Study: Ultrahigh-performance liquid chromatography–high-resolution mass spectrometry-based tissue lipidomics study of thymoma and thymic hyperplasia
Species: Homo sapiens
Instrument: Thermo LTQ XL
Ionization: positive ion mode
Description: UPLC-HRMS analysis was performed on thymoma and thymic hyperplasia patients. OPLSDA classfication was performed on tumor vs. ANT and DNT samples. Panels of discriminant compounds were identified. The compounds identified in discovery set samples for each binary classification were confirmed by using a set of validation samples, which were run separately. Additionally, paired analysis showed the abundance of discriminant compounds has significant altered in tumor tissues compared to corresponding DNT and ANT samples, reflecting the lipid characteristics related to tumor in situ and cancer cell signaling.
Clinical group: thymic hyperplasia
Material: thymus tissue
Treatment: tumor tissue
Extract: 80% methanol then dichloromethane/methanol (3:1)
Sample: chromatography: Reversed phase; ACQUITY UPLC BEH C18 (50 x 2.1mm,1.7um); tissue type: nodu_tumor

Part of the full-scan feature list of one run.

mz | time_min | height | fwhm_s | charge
1068.775 | 14.66 | 4.9e3 | 34 | -
287.074 | 14.66 | 4.5e3 | 9 | -
780.634 | 14.67 | 5.6e4 | 42 | 1
384.338 | 14.67 | 2.3e4 | 15 | 1
808.619 | 14.67 | 1.4e4 | 8 | 1
926.711 | 14.67 | 7.9e3 | 31 | -
879.746 | 14.67 | 7.2e3 | 24 | -
677.692 | 14.67 | 6.0e3 | 10 | -
580.602 | 14.67 | 5.2e3 | 6 | -
265.144 | 14.67 | 5.0e3 | 47 | -
710.592 | 14.67 | 5.0e3 | 17 | -
681.483 | 14.69 | 5.4e4 | 43 | -
1136.801 | 14.69 | 2.8e4 | 8 | 1
946.769 | 14.69 | 2.6e4 | 39 | 1
664.455 | 14.69 | 9.9e3 | 30 | -
877.729 | 14.69 | 7.8e3 | 22 | -
820.663 | 14.69 | 7.7e3 | 46 | -
275.278 | 14.69 | 5.6e3 | 76 | -
471.451 | 14.69 | 5.5e3 | 48 | -
430.416 | 14.69 | 5.4e3 | 8 | -
406.319 | 14.69 | 5.4e3 | 9 | -
781.673 | 14.69 | 5.1e3 | 9 | -
881.682 | 14.69 | 5.1e3 | 10 | -
967.698 | 14.69 | 4.9e3 | 25 | -
618.496 | 14.69 | 4.9e3 | 11 | -
765.577 | 14.69 | 4.4e3 | 11 | -
296.258 | 14.69 | 4.4e3 | 9 | -
708.510 | 14.70 | 4.3e4 | 32 | 1
782.651 | 14.70 | 1.3e4 | 10 | -
798.681 | 14.70 | 1.3e4 | 8 | 1
200.021 | 14.70 | 1.1e4 | 10 | -
989.955 | 14.70 | 8.9e3 | 9 | 1
615.574 | 14.70 | 8.7e3 | 26 | -
974.801 | 14.70 | 5.7e3 | 14 | -
635.500 | 14.70 | 5.4e3 | 24 | -
190.106 | 14.70 | 5.1e3 | 16 | -
754.618 | 14.72 | 1.8e4 | 45 | 1
767.658 | 14.72 | 1.7e4 | 30 | -
651.675 | 14.72 | 1.7e4 | 6 | -
628.599 | 14.72 | 1.3e4 | 7 | 1
925.708 | 14.72 | 1.1e4 | 39 | -
1047.795 | 14.72 | 1.1e4 | 45 | 1
739.590 | 14.72 | 6.9e3 | 22 | -
962.766 | 14.72 | 6.0e3 | 30 | -
782.635 | 14.72 | 5.7e3 | 11 | -
455.420 | 14.72 | 5.2e3 | 32 | -
871.070 | 14.72 | 4.5e3 | 9 | -
736.607 | 14.72 | 4.5e3 | 48 | -
296.186 | 14.72 | 4.4e3 | 10 | -
920.753 | 14.73 | 3.1e4 | 42 | 1
828.682 | 14.73 | 2.9e4 | 9 | 1
810.635 | 14.73 | 1.7e4 | 8 | 1
682.486 | 14.73 | 1.0e4 | 30 | -
666.602 | 14.73 | 8.7e3 | 18 | -
137.107 | 14.73 | 5.7e3 | 24 | -
821.668 | 14.73 | 5.7e3 | 17 | -
239.147 | 14.73 | 5.3e3 | 12 | -
280.264 | 14.73 | 4.6e3 | 37 | -
968.703 | 14.73 | 4.4e3 | 7 | -
522.599 | 14.75 | 8.4e3 | 9 | -
951.723 | 14.75 | 8.3e3 | 18 | 1
764.573 | 14.75 | 7.9e3 | 38 | -
599.579 | 14.75 | 7.0e3 | 59 | -
949.688 | 14.75 | 5.7e3 | 16 | -
172.097 | 14.75 | 5.2e3 | 12 | -
849.698 | 14.75 | 5.2e3 | 35 | -
752.647 | 14.77 | 1.1e4 | 13 | -
933.712 | 14.77 | 9.5e3 | 11 | -
936.730 | 14.77 | 5.9e3 | 11 | -
684.612 | 14.77 | 5.6e3 | 10 | -
786.599 | 14.78 | 1.1e4 | 40 | 1
158.118 | 14.78 | 4.6e3 | 10 | -
841.714 | 14.80 | 4.0e4 | 12 | 1
784.620 | 14.80 | 1.2e4 | 15 | -
265.196 | 14.80 | 6.5e3 | 17 | -
941.682 | 14.80 | 6.0e3 | 38 | -
974.749 | 14.81 | 3.9e4 | 7 | 1
928.758 | 14.81 | 3.8e4 | 17 | 1
902.743 | 14.81 | 3.3e4 | 24 | 1
764.638 | 14.81 | 2.3e4 | 45 | -
663.452 | 14.81 | 2.2e4 | 28 | -
880.715 | 14.81 | 1.4e4 | 13 | 1
200.016 | 14.81 | 1.3e4 | 19 | -
740.640 | 14.81 | 1.2e4 | 9 | -
785.624 | 14.81 | 1.2e4 | 22 | -
803.702 | 14.81 | 1.2e4 | 6 | -
818.664 | 14.81 | 8.9e3 | 6 | -
275.212 | 14.81 | 7.2e3 | 35 | -
710.518 | 14.81 | 6.9e3 | 20 | -
956.790 | 14.81 | 6.6e3 | 58 | 1
892.725 | 14.81 | 5.8e3 | 8 | -
934.715 | 14.81 | 5.6e3 | 24 | -
760.584 | 14.81 | 5.4e3 | 15 | -
139.050 | 14.81 | 5.2e3 | 6 | -
916.722 | 14.81 | 5.0e3 | 33 | -
923.673 | 14.81 | 4.9e3 | 21 | -
950.693 | 14.81 | 4.7e3 | 4 | -
339.332 | 14.81 | 4.6e3 | 10 | -
128.070 | 14.81 | 4.4e3 | 8 | -
721.644 | 14.83 | 4.4e4 | 36 | 1
